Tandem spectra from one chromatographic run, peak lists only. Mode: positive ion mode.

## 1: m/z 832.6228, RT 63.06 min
peak	m/z	Int.
1	814.766	20
2	814.005	2
3	789.784	11
4	788.782	2
5	691.690	4
6	633.687	2
7	448.421	100
8	385.311	27
9	185.007	3
10	184.023	24

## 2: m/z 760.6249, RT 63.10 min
peak	m/z	Int.
1	742.660	18
2	741.674	8
3	619.658	100
4	422.354	18
5	421.349	34
6	420.368	22
7	396.372	8
8	395.384	5
9	394.301	11
10	393.292	25
11	392.323	20
12	368.326	8
13	366.285	8
14	365.268	20
15	364.259	19
16	340.285	7
17	339.301	6
18	183.999	44

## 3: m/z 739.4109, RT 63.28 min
peak	m/z	Int.
1	722.501	33
2	721.702	15
3	720.632	6
4	680.583	3
5	679.696	4
6	641.689	18
7	640.641	26
8	619.681	36
9	618.690	19
10	615.720	4
11	614.661	18
12	593.733	4
13	592.642	19
14	441.328	4
15	378.410	3
16	365.378	100
17	347.355	29
18	340.049	25

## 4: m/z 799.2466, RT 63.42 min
peak	m/z	Int.
1	781.762	11
2	780.805	9
3	756.688	4
4	755.582	8
5	741.727	2
6	740.634	19
7	739.657	100
8	738.713	17
9	737.825	2
10	658.835	6
11	657.700	15
12	618.723	3
13	615.748	2
14	591.719	3
15	184.931	6
16	183.987	79

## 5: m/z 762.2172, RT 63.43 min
peak	m/z	Int.
1	621.722	12
2	620.730	100
3	619.751	9
4	507.190	19
5	506.200	15
6	505.185	18
7	504.218	7
8	433.162	7
9	432.176	7
10	431.145	14
11	430.140	6
12	343.073	5
13	284.088	7
14	283.066	21
15	282.051	11
16	281.070	15
17	185.013	7
18	184.031	46

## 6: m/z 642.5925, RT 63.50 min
peak	m/z	Int.
1	624.619	100
2	618.667	5
3	472.694	5
4	404.094	7
5	383.313	9
6	365.357	6
7	365.179	6
8	292.303	7
9	278.284	21
10	264.269	25
11	250.944	6
12	201.875	5
13	116.014	6
14	106.985	6

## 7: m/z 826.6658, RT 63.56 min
peak	m/z	Int.
1	783.668	4
2	767.740	100
3	766.730	73
4	725.621	5
5	685.726	29
6	664.754	29
7	663.761	20
8	662.733	4
9	648.790	7
10	647.747	5
11	646.778	65
12	645.783	47
13	644.776	14
14	643.725	5
15	634.844	4
16	633.720	3
17	627.653	16
18	184.015	94

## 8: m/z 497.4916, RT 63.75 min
peak	m/z	Int.
1	480.539	100
2	479.568	42
3	297.318	6
4	269.329	9
5	268.302	6
6	241.295	5
7	240.258	4

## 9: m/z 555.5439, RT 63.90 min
peak	m/z	Int.
1	243.175	3
2	219.138	8
3	202.131	2
4	201.127	100
5	177.091	3
6	173.096	28
7	149.060	2

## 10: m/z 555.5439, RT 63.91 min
peak	m/z	Int.
1	555.540	100
2	547.428	4
3	546.753	9
4	538.582	15
5	537.531	22
6	536.705	5
7	519.572	6
8	499.493	4
9	497.436	4
10	496.499	3
11	495.411	5
12	481.220	3
13	271.201	3
14	244.176	9
15	202.148	8
16	201.102	51
17	173.932	5
18	173.028	16

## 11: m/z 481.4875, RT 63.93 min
peak	m/z	Int.
1	464.484	13
2	463.474	79
3	428.505	22
4	424.655	12
5	423.521	14
6	406.488	100
7	405.365	24
8	387.404	10
9	350.259	8
10	342.370	12
11	337.348	14
12	309.303	8
13	276.338	11
14	251.197	10
15	241.262	10
16	210.234	10
17	153.183	15
18	150.128	9

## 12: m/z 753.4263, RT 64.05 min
peak	m/z	Int.
1	736.295	30
2	734.815	3
3	709.723	3
4	393.386	3
5	392.327	5
6	379.386	100
7	361.386	37
8	340.015	20

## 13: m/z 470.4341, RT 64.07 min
peak	m/z	Int.
1	470.495	100
2	469.393	12

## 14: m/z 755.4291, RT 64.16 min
peak	m/z	Int.
1	738.585	36
2	737.939	23
3	736.871	11
4	696.547	3
5	695.534	2
6	381.427	72
7	380.385	50
8	379.421	100
9	363.389	21
10	362.415	10
11	341.996	10
12	341.141	10
13	340.033	18
14	292.241	2
15	280.304	2
16	279.326	3
17	266.301	4
18	263.979	2

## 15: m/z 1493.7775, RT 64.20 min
peak	m/z	Int.
1	1476.102	12
2	1393.964	10
3	1337.500	8
4	1335.198	11
5	1207.481	16
6	918.523	10
7	903.459	11
8	902.612	9
9	895.710	100
10	893.819	7
11	890.713	13
12	877.533	65
13	876.700	8
14	871.605	16
15	869.720	15
16	854.786	7
17	647.766	7
18	443.333	10

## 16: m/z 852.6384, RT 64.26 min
peak	m/z	Int.
1	711.628	18
2	425.399	19
3	330.279	2
4	203.180	3
5	184.073	100
6	125.000	3
7	119.085	2
8	95.085	2

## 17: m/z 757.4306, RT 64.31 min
peak	m/z	Int.
1	739.897	67
2	738.888	29
3	714.751	26
4	713.642	21
5	697.618	100
6	672.833	16
7	616.792	15
8	588.808	16
9	503.209	43
10	456.534	15
11	429.243	27
12	420.421	22
13	418.983	21
14	390.238	29
15	380.428	30
16	378.850	16
17	365.433	17
18	364.436	29

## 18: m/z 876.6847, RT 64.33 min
peak	m/z	Int.
1	858.984	2
2	833.695	31
3	832.722	20
4	817.805	18
5	816.762	19
6	735.739	100
7	734.750	27
8	733.876	4
9	691.853	13
10	690.871	2
11	526.473	2
12	184.016	57

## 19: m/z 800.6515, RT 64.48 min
peak	m/z	Int.
1	782.774	2
2	781.808	3
3	757.738	2
4	741.710	13
5	740.702	34
6	739.739	3
7	659.758	14
8	560.634	2
9	532.462	2
10	504.469	4
11	461.520	2
12	184.017	100

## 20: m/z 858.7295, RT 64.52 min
peak	m/z	Int.
1	840.842	25
2	816.605	6
3	815.705	100
4	814.559	5
5	800.868	6
6	799.754	10
7	798.929	8
8	771.620	9
9	735.742	10
10	717.701	15
11	696.854	4
12	695.682	4
13	673.767	9
14	659.708	8
15	496.456	5
16	474.445	30
17	385.400	5
18	184.023	12

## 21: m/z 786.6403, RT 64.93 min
peak	m/z	Int.
1	768.720	19
2	645.669	4
3	474.409	24
4	448.375	6
5	423.385	7
6	420.339	22
7	395.343	34
8	392.316	100
9	367.345	5
10	364.263	13
11	313.276	3
12	294.290	3
13	184.028	4

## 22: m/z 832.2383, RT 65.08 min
peak	m/z	Int.
1	415.037	25
2	400.985	12
3	359.029	18
4	355.070	100
5	344.977	8
6	341.018	26
7	299.062	30
8	285.010	18
9	281.051	47
10	266.999	10
11	239.095	13
12	225.043	15
13	221.084	45
14	207.033	6
15	185.077	6
16	184.073	30
17	149.045	29
18	147.066	10

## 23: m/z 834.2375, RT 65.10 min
peak	m/z	Int.
1	359.029	27
2	357.068	28
3	355.070	59
4	341.017	33
5	299.062	61
6	285.009	63
7	283.048	34
8	282.051	35
9	281.051	90
10	266.999	35
11	239.095	24
12	225.043	44
13	221.084	89
14	184.073	50
15	164.008	24
16	149.045	100
17	147.066	36
18	120.966	41

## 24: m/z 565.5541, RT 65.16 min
peak	m/z	Int.
1	547.578	22
2	379.451	9
3	327.319	17
4	310.294	10
5	309.300	100
6	299.296	14
7	297.343	25
8	291.236	26
9	282.224	9
10	281.261	46
11	253.190	24
12	239.147	10
13	197.169	11
14	183.131	14
15	169.092	14
16	155.100	14
17	141.029	12
18	113.081	10

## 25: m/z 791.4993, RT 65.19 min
peak	m/z	Int.
1	774.563	13
2	773.827	9
3	772.798	9
4	731.679	6
5	693.837	11
6	671.814	7
7	667.734	22
8	650.763	12
9	649.777	30
10	648.765	5
11	645.669	17
12	606.672	93
13	605.685	22
14	435.467	100
15	417.514	47
16	322.058	20
17	185.005	6
18	184.033	35

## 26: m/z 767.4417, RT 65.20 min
peak	m/z	Int.
1	750.586	20
2	749.789	26
3	748.669	12
4	708.587	30
5	707.589	53
6	669.616	36
7	668.847	21
8	647.684	23
9	646.713	22
10	643.684	22
11	642.686	44
12	626.667	14
13	621.739	14
14	620.816	45
15	393.393	100
16	375.415	44
17	340.020	16
18	184.018	15

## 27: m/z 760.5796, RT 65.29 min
peak	m/z	Int.
1	742.765	14
2	741.909	4
3	619.646	10
4	476.452	2
5	448.409	34
6	420.319	16
7	397.440	3
8	392.335	27
9	369.373	8
10	364.298	8
11	341.349	3
12	313.272	4
13	184.012	100

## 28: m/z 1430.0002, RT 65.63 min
peak	m/z	Int.
1	1412.721	40
2	1411.714	44
3	1203.148	24
4	1164.883	19
5	1107.259	30
6	1021.286	28
7	880.697	48
8	855.575	22
9	854.949	37
10	853.828	27
11	852.813	100
12	835.610	19
13	826.082	63
14	743.825	19
15	604.694	27
16	602.639	22
17	580.651	21
18	551.591	34

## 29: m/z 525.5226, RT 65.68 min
peak	m/z	Int.
1	508.616	3
2	507.585	100
3	453.527	20

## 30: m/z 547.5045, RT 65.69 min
peak	m/z	Int.
1	547.507	100
2	495.256	5
3	479.188	6
4	385.368	6
5	260.810	6
6	228.287	6
7	193.013	7
8	172.940	5
9	135.117	8
10	123.117	13
11	121.102	12
12	109.101	15
13	107.085	9
14	97.101	12
15	95.085	16

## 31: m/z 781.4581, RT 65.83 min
peak	m/z	Int.
1	764.377	20
2	763.254	2
3	407.451	100
4	406.120	2
5	389.418	44
6	340.002	18

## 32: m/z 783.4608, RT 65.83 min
peak	m/z	Int.
1	766.469	36
2	765.561	28
3	764.711	12
4	739.735	4
5	724.534	34
6	723.582	82
7	600.693	5
8	599.632	13
9	409.444	70
10	408.449	100
11	407.435	82
12	391.423	29
13	390.382	40
14	389.380	38
15	342.021	11
16	340.977	10
17	339.951	28
18	183.989	9

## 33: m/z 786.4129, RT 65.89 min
peak	m/z	Int.
1	786.414	27
2	395.352	29
3	392.294	4
4	367.320	3
5	339.289	14
6	313.273	4
7	184.073	100
8	124.999	3

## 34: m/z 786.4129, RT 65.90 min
peak	m/z	Int.
1	768.883	36
2	767.928	10
3	726.616	3
4	645.633	8
5	476.472	8
6	474.547	12
7	448.447	61
8	446.421	3
9	423.418	9
10	420.509	19
11	395.402	26
12	392.304	100
13	390.369	5
14	367.403	6
15	364.400	8
16	339.334	8
17	294.360	4
18	184.006	33

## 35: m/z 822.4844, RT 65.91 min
peak	m/z	Int.
1	805.724	3
2	804.774	8
3	779.617	24
4	765.810	2
5	763.671	94
6	762.745	4
7	724.564	5
8	698.687	6
9	681.680	3
10	659.839	2
11	563.650	2
12	536.627	2
13	465.458	4
14	462.430	3
15	440.700	3
16	437.415	2
17	184.014	100

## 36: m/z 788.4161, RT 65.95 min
peak	m/z	Int.
1	770.797	7
2	769.836	7
3	648.363	2
4	647.714	83
5	603.614	7
6	450.423	2
7	449.391	5
8	448.445	5
9	396.410	2
10	394.283	3
11	393.419	8
12	392.447	5
13	185.051	3
14	183.992	100

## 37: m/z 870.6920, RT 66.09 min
peak	m/z	Int.
1	853.812	2
2	852.901	12
3	851.862	10
4	812.786	3
5	811.745	10
6	810.637	4
7	769.610	3
8	685.737	5
9	504.535	2
10	183.998	100

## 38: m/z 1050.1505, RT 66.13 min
peak	m/z	Int.
1	526.583	51
2	525.580	100
3	524.576	50
4	297.334	2
5	296.331	3
6	268.300	2

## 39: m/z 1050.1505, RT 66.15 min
peak	m/z	Int.
1	526.631	38
2	525.659	100
3	524.723	62

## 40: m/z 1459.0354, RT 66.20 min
peak	m/z	Int.
1	1447.322	26
2	1441.861	72
3	1293.975	24
4	899.666	23
5	897.635	39
6	885.679	28
7	884.632	37
8	883.617	100
9	880.932	24
10	877.860	24
11	876.614	81
12	875.605	99
13	871.632	27
14	869.567	30
15	867.824	29
16	857.447	59
17	602.639	58
18	601.655	42

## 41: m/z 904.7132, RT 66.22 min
peak	m/z	Int.
1	887.944	11
2	886.895	24
3	885.888	10
4	873.177	5
5	861.651	6
6	860.751	7
7	845.756	58
8	844.816	59
9	843.722	11
10	822.738	11
11	763.883	34
12	762.977	8
13	622.389	6
14	592.618	16
15	578.722	7
16	577.664	7
17	310.342	6
18	184.017	100

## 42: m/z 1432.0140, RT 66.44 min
peak	m/z	Int.
1	1414.235	100
2	1413.341	82
3	1390.311	54
4	1388.253	81
5	1378.523	45
6	1294.355	48
7	1159.683	44
8	1038.128	56
9	859.030	68
10	857.690	70
11	856.065	50
12	851.514	60
13	831.667	49
14	604.712	46
15	603.739	43
16	578.545	46
17	575.538	51
18	520.408	43

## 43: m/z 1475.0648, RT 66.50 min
peak	m/z	Int.
1	1457.041	12
2	900.575	100
3	899.569	94
4	898.805	17
5	897.674	14
6	882.558	49
7	881.501	45
8	876.599	19
9	875.600	15
10	874.536	23
11	873.589	21
12	872.637	88
13	871.506	91
14	854.528	41
15	853.578	64
16	603.705	13
17	601.642	13
18	575.590	18

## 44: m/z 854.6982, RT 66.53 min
peak	m/z	Int.
1	836.921	3
2	836.145	3
3	811.699	6
4	810.849	8
5	795.786	13
6	794.788	10
7	713.784	6
8	712.748	3
9	655.732	3
10	184.889	3
11	184.016	100

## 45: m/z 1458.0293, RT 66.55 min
peak	m/z	Int.
1	1440.418	100
2	1439.384	41
3	1193.204	31
4	897.607	24
5	882.837	33
6	881.617	40
7	880.760	35
8	857.680	62
9	853.651	50
10	852.717	37
11	851.494	46
12	837.481	25
13	833.620	26
14	605.730	48
15	604.648	34
16	603.470	69
17	601.783	24
18	578.568	30

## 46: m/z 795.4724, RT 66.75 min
peak	m/z	Int.
1	778.613	16
2	777.731	22
3	776.732	11
4	759.836	5
5	751.771	7
6	739.655	10
7	738.704	5
8	737.780	6
9	736.586	62
10	735.549	100
11	696.731	4
12	671.758	6
13	670.768	11
14	654.675	12
15	421.426	96
16	403.383	53
17	340.062	18
18	183.952	57

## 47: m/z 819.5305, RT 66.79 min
peak	m/z	Int.
1	802.735	9
2	801.845	34
3	801.038	13
4	773.530	5
5	761.864	4
6	760.604	14
7	759.607	6
8	721.706	6
9	695.846	5
10	694.744	5
11	678.655	13
12	634.750	35
13	463.485	72
14	445.473	37
15	322.051	9
16	186.049	7
17	184.967	22
18	183.984	100

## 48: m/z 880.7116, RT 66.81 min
peak	m/z	Int.
1	863.819	5
2	862.820	7
3	861.946	5
4	821.741	22
5	820.919	10
6	798.762	3
7	739.749	25
8	624.584	2
9	606.711	3
10	592.572	4
11	577.676	4
12	184.845	5
13	183.963	100

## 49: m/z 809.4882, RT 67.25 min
peak	m/z	Int.
1	792.615	6
2	791.943	3
3	751.655	2
4	436.480	21
5	435.493	100
6	418.511	13
7	340.057	20

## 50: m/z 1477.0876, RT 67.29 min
peak	m/z	Int.
1	902.636	4
2	901.653	6
3	900.689	8
4	899.782	9
5	881.730	7
6	878.622	5
7	877.615	6
8	876.706	100
9	875.681	92
10	874.627	14
11	873.600	14
12	872.655	4
13	856.637	7
14	855.707	6
15	849.587	6
16	604.712	4
17	602.619	37
18	601.621	36

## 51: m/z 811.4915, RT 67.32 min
peak	m/z	Int.
1	794.527	19
2	793.555	12
3	792.409	8
4	767.752	8
5	753.481	3
6	752.652	8
7	751.613	21
8	628.696	3
9	627.741	5
10	529.679	4
11	437.496	100
12	436.476	68
13	435.454	93
14	342.126	9
15	341.069	11
16	340.081	17
17	321.287	4
18	167.153	3

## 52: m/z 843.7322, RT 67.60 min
peak	m/z	Int.
1	826.794	2
2	825.808	37
3	784.289	4
4	783.292	3
5	719.689	14
6	702.777	6
7	697.725	3
8	185.075	2
9	184.001	100

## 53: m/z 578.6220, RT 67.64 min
peak	m/z	Int.
1	560.612	16
2	368.388	15
3	340.357	38
4	326.342	67
5	312.326	25
6	284.294	30
7	270.279	100
8	256.263	42
9	228.232	17
10	151.148	10
11	135.117	13
12	123.117	11
13	121.101	13
14	111.117	11
15	109.101	31
16	97.101	19
17	95.085	40

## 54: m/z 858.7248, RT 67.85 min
peak	m/z	Int.
1	840.910	5
2	799.385	3
3	717.813	100
4	186.022	4
5	185.004	9
6	184.015	42

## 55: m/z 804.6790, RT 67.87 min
peak	m/z	Int.
1	787.850	3
2	786.899	9
3	785.937	4
4	745.699	5
5	663.847	7
6	621.754	2
7	619.748	3
8	605.654	35
9	185.038	6
10	184.013	100

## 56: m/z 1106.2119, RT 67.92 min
peak	m/z	Int.
1	555.616	4
2	554.615	41
3	553.612	100
4	552.609	62
5	535.601	2
6	297.335	4
7	296.331	6

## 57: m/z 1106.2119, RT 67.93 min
peak	m/z	Int.
1	554.415	27
2	553.632	100
3	552.954	95

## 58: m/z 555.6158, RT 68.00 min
peak	m/z	Int.
1	537.703	6
2	536.781	100

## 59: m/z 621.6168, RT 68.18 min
peak	m/z	Int.
1	604.601	38
2	603.636	100
3	602.813	27
4	585.674	22
5	565.380	36
6	509.405	28
7	453.484	15
8	435.507	37
9	407.503	29
10	379.399	25
11	365.328	42
12	347.372	22
13	309.280	29
14	239.124	22
15	225.217	19
16	211.230	15
17	183.213	18
18	155.076	18

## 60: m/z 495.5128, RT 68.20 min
peak	m/z	Int.
1	478.468	20
2	477.450	29
3	475.525	15
4	440.255	15
5	439.264	100
6	425.513	12
7	411.489	17
8	397.397	19
9	383.359	32
10	369.422	32
11	327.327	24
12	321.283	12
13	313.319	15
14	299.346	26
15	285.263	19
16	257.316	13
17	243.209	12
18	163.156	11

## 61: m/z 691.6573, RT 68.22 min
peak	m/z	Int.
1	674.737	7
2	673.706	100
3	619.682	4
4	617.741	3
5	599.748	2
6	391.412	3
7	351.423	2
8	339.302	40
9	265.230	4
10	199.145	4

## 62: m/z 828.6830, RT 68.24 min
peak	m/z	Int.
1	811.786	4
2	810.852	15
3	809.919	3
4	770.587	2
5	769.651	25
6	768.750	5
7	687.691	6
8	629.707	3
9	576.507	2
10	504.457	2
11	490.490	4
12	437.425	2
13	392.265	6
14	184.787	2
15	183.949	100

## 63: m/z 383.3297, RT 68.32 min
peak	m/z	Int.
1	366.327	10
2	365.428	100
3	347.346	8
4	327.191	29
5	325.269	5
6	323.245	12
7	311.347	7
8	301.272	10
9	257.198	7
10	255.298	11
11	253.147	7
12	247.281	7
13	201.203	7
14	175.166	5
15	163.152	5
16	157.069	6
17	123.119	6
18	109.000	5

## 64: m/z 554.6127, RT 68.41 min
peak	m/z	Int.
1	536.804	4
2	535.795	100

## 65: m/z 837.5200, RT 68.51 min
peak	m/z	Int.
1	820.438	10
2	778.799	7
3	463.518	100
4	340.038	14
5	305.300	3

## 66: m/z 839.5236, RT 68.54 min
peak	m/z	Int.
1	822.671	22
2	821.862	19
3	820.879	7
4	795.666	11
5	792.673	15
6	791.688	6
7	780.756	77
8	779.678	54
9	762.643	6
10	465.501	100
11	464.518	63
12	463.487	83
13	447.491	61
14	446.489	35
15	445.482	48
16	342.003	14
17	341.035	7
18	340.016	13

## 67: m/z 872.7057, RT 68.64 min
peak	m/z	Int.
1	855.817	8
2	854.908	19
3	854.143	11
4	814.788	4
5	813.665	11
6	812.792	6
7	731.868	4
8	687.798	17
9	673.688	3
10	645.621	5
11	619.574	8
12	616.675	5
13	615.484	8
14	608.554	5
15	599.652	3
16	591.583	4
17	543.542	4
18	184.000	100

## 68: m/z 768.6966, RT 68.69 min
peak	m/z	Int.
1	709.514	26
2	627.533	16
3	579.527	6
4	563.542	9
5	551.494	14
6	550.491	8
7	525.478	7
8	524.475	7
9	523.463	29
10	522.459	21
11	497.447	19
12	496.444	17
13	495.433	20
14	494.428	16
15	469.415	7
16	468.413	7
17	184.073	100
18	146.982	13

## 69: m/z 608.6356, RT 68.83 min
peak	m/z	Int.
1	591.686	100
2	590.851	39
3	589.794	4
4	552.382	15
5	551.461	4
6	370.319	4
7	356.396	8
8	341.368	15
9	340.335	14
10	328.371	3
11	300.339	13
12	296.294	5
13	285.261	11
14	284.313	10
15	153.010	4
16	139.019	3

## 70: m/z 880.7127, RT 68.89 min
peak	m/z	Int.
1	863.883	17
2	863.056	7
3	822.722	3
4	821.748	89
5	820.766	100
6	819.888	7
7	697.806	3
8	696.852	5
9	674.864	2
10	635.599	3
11	633.715	9
12	623.755	4
13	621.757	3
14	607.736	3
15	579.689	3
16	535.550	69
17	311.189	4
18	184.014	53

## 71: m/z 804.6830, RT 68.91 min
peak	m/z	Int.
1	787.855	5
2	786.891	7
3	785.978	3
4	745.612	6
5	663.552	6
6	605.648	21
7	577.644	3
8	561.664	2
9	549.679	3
10	548.608	2
11	547.493	3
12	533.581	5
13	507.563	3
14	184.983	3
15	184.004	100

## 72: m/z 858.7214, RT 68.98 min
peak	m/z	Int.
1	841.858	16
2	841.005	18
3	840.098	9
4	823.864	3
5	800.675	3
6	799.666	7
7	798.866	6
8	773.864	3
9	771.802	3
10	717.832	46
11	673.827	3
12	602.518	3
13	599.759	3
14	573.620	3
15	537.764	4
16	186.003	14
17	184.970	21
18	183.992	100

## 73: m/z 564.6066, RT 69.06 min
peak	m/z	Int.
1	548.696	100

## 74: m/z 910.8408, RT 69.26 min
peak	m/z	Int.
1	893.892	100
2	893.047	60
3	892.286	24
4	875.891	15
5	852.770	57
6	850.798	24
7	825.681	19
8	721.739	15
9	651.788	14
10	635.686	21
11	634.733	17
12	625.660	15
13	611.647	20
14	561.623	15
15	536.737	34
16	507.602	32
17	493.528	17
18	441.360	18

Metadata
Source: Homo sapiens
Mass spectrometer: LTQ Orbitrap Velos
This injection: method: lipidomics, positive mode; material: Calu-3 2B4 cells; treatment: MERS-CoV expressing RFP infection; time: 12 hours
Data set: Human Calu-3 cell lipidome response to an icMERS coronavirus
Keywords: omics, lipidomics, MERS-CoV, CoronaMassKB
